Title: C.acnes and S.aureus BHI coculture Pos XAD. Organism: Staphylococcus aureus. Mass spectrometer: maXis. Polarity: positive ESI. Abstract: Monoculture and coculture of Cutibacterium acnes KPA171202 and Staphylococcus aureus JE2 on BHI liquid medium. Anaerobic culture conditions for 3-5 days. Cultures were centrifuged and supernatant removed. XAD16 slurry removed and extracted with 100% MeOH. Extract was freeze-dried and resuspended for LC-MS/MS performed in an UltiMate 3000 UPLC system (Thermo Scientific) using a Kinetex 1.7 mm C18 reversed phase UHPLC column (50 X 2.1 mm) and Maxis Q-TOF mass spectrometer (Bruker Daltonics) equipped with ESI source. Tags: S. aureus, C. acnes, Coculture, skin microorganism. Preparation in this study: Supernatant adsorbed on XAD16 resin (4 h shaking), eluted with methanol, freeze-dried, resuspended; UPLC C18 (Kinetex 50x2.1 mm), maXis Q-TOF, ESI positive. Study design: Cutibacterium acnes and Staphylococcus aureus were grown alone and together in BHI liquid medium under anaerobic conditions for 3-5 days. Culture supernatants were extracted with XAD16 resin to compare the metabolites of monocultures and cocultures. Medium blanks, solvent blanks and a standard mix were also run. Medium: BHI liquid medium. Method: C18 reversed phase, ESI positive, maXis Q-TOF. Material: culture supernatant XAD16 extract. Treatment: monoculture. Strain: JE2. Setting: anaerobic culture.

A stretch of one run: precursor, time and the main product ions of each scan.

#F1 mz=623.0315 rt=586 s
• mz:311.9443; i:67
• mz:331.9540; i:98
• mz:351.9592; i:82
• mz:393.9690; i:198
• mz:413.9799; i:146
• mz:415.9714; i:117
• mz:455.9825; i:151
• mz:475.9939; i:220
• mz:477.9876; i:496
• mz:478.9876; i:70
• mz:540.0051; i:944
• mz:541.0091; i:139
• mz:558.0180; i:245
• mz:623.0323; i:999

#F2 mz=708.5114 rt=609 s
• mz:244.1283; i:181
• mz:439.1981; i:137
• mz:495.2650; i:999
• mz:496.2672; i:360
• mz:497.2711; i:115
• mz:551.3309; i:859
• mz:552.3329; i:277
• mz:553.3286; i:77
• mz:607.3871; i:766
• mz:608.3899; i:197
• mz:663.4574; i:661
• mz:664.4637; i:187
• mz:665.4627; i:97
• mz:705.3381; i:193

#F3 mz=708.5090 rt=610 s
• mz:439.1995; i:118
• mz:440.1990; i:104
• mz:495.2636; i:824
• mz:496.2669; i:325
• mz:551.2745; i:65
• mz:551.3275; i:999
• mz:552.3279; i:368
• mz:607.3885; i:775
• mz:608.3959; i:361
• mz:609.3999; i:67
• mz:663.4613; i:404
• mz:664.4532; i:186
• mz:705.3327; i:97
• mz:706.3458; i:99

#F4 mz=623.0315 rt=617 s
• mz:331.9523; i:146
• mz:351.9581; i:95
• mz:393.9702; i:349
• mz:395.9636; i:99
• mz:411.9842; i:104
• mz:413.9736; i:123
• mz:415.9669; i:154
• mz:455.9883; i:289
• mz:475.9933; i:354
• mz:477.9912; i:466
• mz:540.0052; i:999
• mz:541.0016; i:118
• mz:558.0158; i:432
• mz:623.0333; i:951

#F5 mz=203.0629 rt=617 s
• mz:155.0596; i:52
• mz:156.1697; i:44
• mz:188.0404; i:211
• mz:203.0612; i:999

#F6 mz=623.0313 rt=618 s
• mz:274.9316; i:78
• mz:290.9266; i:83
• mz:331.9520; i:123
• mz:351.9589; i:108
• mz:393.9713; i:286
• mz:413.9768; i:142
• mz:415.9752; i:146
• mz:455.9928; i:168
• mz:475.9947; i:325
• mz:477.9886; i:399
• mz:540.0046; i:846
• mz:541.0128; i:95
• mz:558.0172; i:344
• mz:623.0320; i:999

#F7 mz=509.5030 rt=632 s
• mz:129.0525; i:46
• mz:221.1256; i:64
• mz:226.2173; i:105
• mz:253.2641; i:259
• mz:254.2488; i:999
• mz:255.2473; i:145
• mz:271.2714; i:163
• mz:281.2975; i:177
• mz:282.2807; i:960
• mz:283.2855; i:305
• mz:299.2999; i:98
• mz:310.3083; i:172
• mz:311.2964; i:51
• mz:451.2697; i:51

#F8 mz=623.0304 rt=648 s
• mz:289.9437; i:157
• mz:331.9530; i:117
• mz:351.9584; i:146
• mz:393.9646; i:287
• mz:413.9727; i:93
• mz:415.9713; i:219
• mz:455.9860; i:210
• mz:457.9815; i:97
• mz:475.9921; i:249
• mz:477.9910; i:360
• mz:540.0082; i:999
• mz:541.0068; i:102
• mz:558.0192; i:179
• mz:623.0281; i:879

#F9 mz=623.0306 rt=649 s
• mz:290.9321; i:100
• mz:331.9555; i:192
• mz:333.9516; i:102
• mz:351.9644; i:90
• mz:393.9734; i:235
• mz:413.9805; i:196
• mz:415.9757; i:207
• mz:455.9899; i:172
• mz:475.9915; i:276
• mz:477.9902; i:429
• mz:540.0052; i:999
• mz:541.0044; i:126
• mz:558.0128; i:328
• mz:623.0338; i:824

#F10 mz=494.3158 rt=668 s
• mz:147.1172; i:82
• mz:252.9868; i:38
• mz:253.0414; i:999
• mz:254.0437; i:173
• mz:271.0509; i:133
• mz:309.1035; i:829
• mz:310.0702; i:38
• mz:310.1041; i:209
• mz:327.1128; i:91
• mz:365.1648; i:959
• mz:366.1760; i:145
• mz:367.1822; i:60
• mz:421.2332; i:159
• mz:440.8530; i:36

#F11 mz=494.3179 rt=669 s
• mz:147.1162; i:112
• mz:175.0361; i:33
• mz:253.0404; i:999
• mz:254.0439; i:138
• mz:271.0506; i:76
• mz:309.1059; i:860
• mz:310.1072; i:226
• mz:327.1164; i:57
• mz:350.1245; i:33
• mz:365.1687; i:873
• mz:366.1721; i:102
• mz:383.1782; i:79
• mz:421.2299; i:113
• mz:422.2302; i:60

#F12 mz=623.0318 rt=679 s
• mz:329.9521; i:102
• mz:331.9543; i:138
• mz:351.9537; i:92
• mz:371.9734; i:97
• mz:393.9675; i:423
• mz:395.9624; i:114
• mz:415.9750; i:194
• mz:455.9876; i:272
• mz:475.9929; i:179
• mz:477.9853; i:442
• mz:540.0057; i:999
• mz:541.0054; i:98
• mz:558.0167; i:379
• mz:623.0365; i:726

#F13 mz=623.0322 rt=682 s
• mz:290.9273; i:120
• mz:311.9498; i:145
• mz:331.9537; i:144
• mz:393.9683; i:382
• mz:413.9745; i:136
• mz:415.9756; i:124
• mz:455.9942; i:159
• mz:457.9832; i:134
• mz:476.0009; i:251
• mz:477.9872; i:353
• mz:540.0007; i:999
• mz:541.0070; i:157
• mz:558.0168; i:354
• mz:623.0363; i:780

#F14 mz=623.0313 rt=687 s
• mz:125.9883; i:87
• mz:289.9411; i:86
• mz:331.9529; i:195
• mz:393.9727; i:212
• mz:413.9789; i:218
• mz:415.9633; i:118
• mz:455.9793; i:191
• mz:457.9785; i:133
• mz:475.9889; i:282
• mz:477.9875; i:177
• mz:540.0077; i:810
• mz:541.0040; i:170
• mz:558.0325; i:192
• mz:623.0276; i:999

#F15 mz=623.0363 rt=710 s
• mz:274.9418; i:129
• mz:288.0130; i:133
• mz:291.9432; i:141
• mz:331.9516; i:160
• mz:351.9275; i:140
• mz:393.9721; i:167
• mz:455.9834; i:141
• mz:476.0106; i:141
• mz:477.9867; i:324
• mz:540.0050; i:720
• mz:541.0089; i:205
• mz:558.0134; i:355
• mz:621.4025; i:171
• mz:623.0376; i:999

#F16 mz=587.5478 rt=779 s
• mz:101.0698; i:55
• mz:185.0737; i:39
• mz:195.1181; i:39
• mz:259.0340; i:39
• mz:307.1092; i:57
• mz:319.0270; i:44
• mz:351.0023; i:38
• mz:395.0703; i:41
• mz:421.0919; i:46
• mz:437.1878; i:73
• mz:539.1989; i:42
• mz:585.4614; i:57
• mz:587.5504; i:999

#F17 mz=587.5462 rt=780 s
• mz:104.1087; i:31
• mz:119.0868; i:32
• mz:174.9945; i:32
• mz:175.0342; i:53
• mz:195.0765; i:29
• mz:201.0176; i:39
• mz:210.0442; i:36
• mz:235.1065; i:31
• mz:245.1470; i:36
• mz:272.0662; i:32
• mz:282.2720; i:41
• mz:370.1211; i:34
• mz:443.1711; i:30
• mz:587.5482; i:999

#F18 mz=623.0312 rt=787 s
• mz:289.9421; i:57
• mz:331.9514; i:108
• mz:351.9614; i:74
• mz:393.9699; i:146
• mz:413.9756; i:117
• mz:415.9706; i:98
• mz:455.9855; i:168
• mz:457.9846; i:52
• mz:475.9940; i:143
• mz:477.9883; i:297
• mz:540.0056; i:818
• mz:541.0074; i:62
• mz:558.0171; i:276
• mz:623.0317; i:999

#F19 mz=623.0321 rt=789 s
• mz:331.9509; i:92
• mz:351.9597; i:70
• mz:353.9520; i:56
• mz:393.9709; i:212
• mz:413.9765; i:162
• mz:415.9711; i:135
• mz:455.9883; i:211
• mz:457.9810; i:75
• mz:475.9932; i:232
• mz:477.9887; i:371
• mz:540.0050; i:915
• mz:541.0080; i:125
• mz:558.0157; i:344
• mz:623.0313; i:999

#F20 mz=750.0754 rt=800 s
• mz:126.0559; i:65
• mz:129.0522; i:999
• mz:147.0770; i:81
• mz:215.1367; i:85
• mz:226.1160; i:85
• mz:229.1522; i:228
• mz:230.1646; i:63
• mz:274.0797; i:89
• mz:353.2122; i:79
• mz:364.1898; i:69
• mz:425.0965; i:68
• mz:563.7281; i:72
• mz:644.0120; i:205
• mz:705.9732; i:75

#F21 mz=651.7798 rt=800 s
• mz:147.0777; i:57
• mz:201.1232; i:92
• mz:217.0726; i:71
• mz:227.1696; i:65
• mz:229.1476; i:106
• mz:230.1141; i:84
• mz:244.1307; i:95
• mz:284.1207; i:97
• mz:288.9176; i:79
• mz:381.2809; i:78
• mz:390.9550; i:65
• mz:418.1298; i:57
• mz:622.0272; i:999
• mz:623.0413; i:105

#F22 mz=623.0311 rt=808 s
• mz:289.9458; i:95
• mz:331.9533; i:143
• mz:351.9593; i:108
• mz:393.9709; i:256
• mz:413.9760; i:151
• mz:415.9713; i:156
• mz:455.9866; i:221
• mz:457.9803; i:60
• mz:475.9927; i:277
• mz:477.9892; i:376
• mz:540.0056; i:999
• mz:541.0095; i:119
• mz:558.0170; i:342
• mz:623.0324; i:973

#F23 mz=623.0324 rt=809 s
• mz:331.9517; i:104
• mz:351.9606; i:84
• mz:353.9535; i:63
• mz:393.9699; i:218
• mz:413.9767; i:155
• mz:415.9731; i:169
• mz:455.9868; i:202
• mz:457.9834; i:63
• mz:475.9912; i:214
• mz:477.9889; i:409
• mz:540.0059; i:975
• mz:541.0062; i:115
• mz:558.0179; i:316
• mz:623.0337; i:999

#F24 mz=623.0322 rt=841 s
• mz:289.9449; i:60
• mz:331.9531; i:114
• mz:351.9589; i:85
• mz:393.9693; i:222
• mz:413.9767; i:138
• mz:415.9729; i:167
• mz:455.9852; i:204
• mz:457.9811; i:60
• mz:475.9930; i:239
• mz:477.9903; i:406
• mz:540.0062; i:999
• mz:541.0085; i:118
• mz:558.0189; i:334
• mz:623.0313; i:995

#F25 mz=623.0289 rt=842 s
• mz:289.9411; i:69
• mz:291.9390; i:51
• mz:331.9504; i:108
• mz:351.9575; i:79
• mz:393.9685; i:189
• mz:413.9745; i:146
• mz:415.9716; i:133
• mz:455.9874; i:196
• mz:475.9914; i:220
• mz:477.9863; i:412
• mz:540.0027; i:919
• mz:541.0083; i:108
• mz:558.0145; i:301
• mz:623.0289; i:999
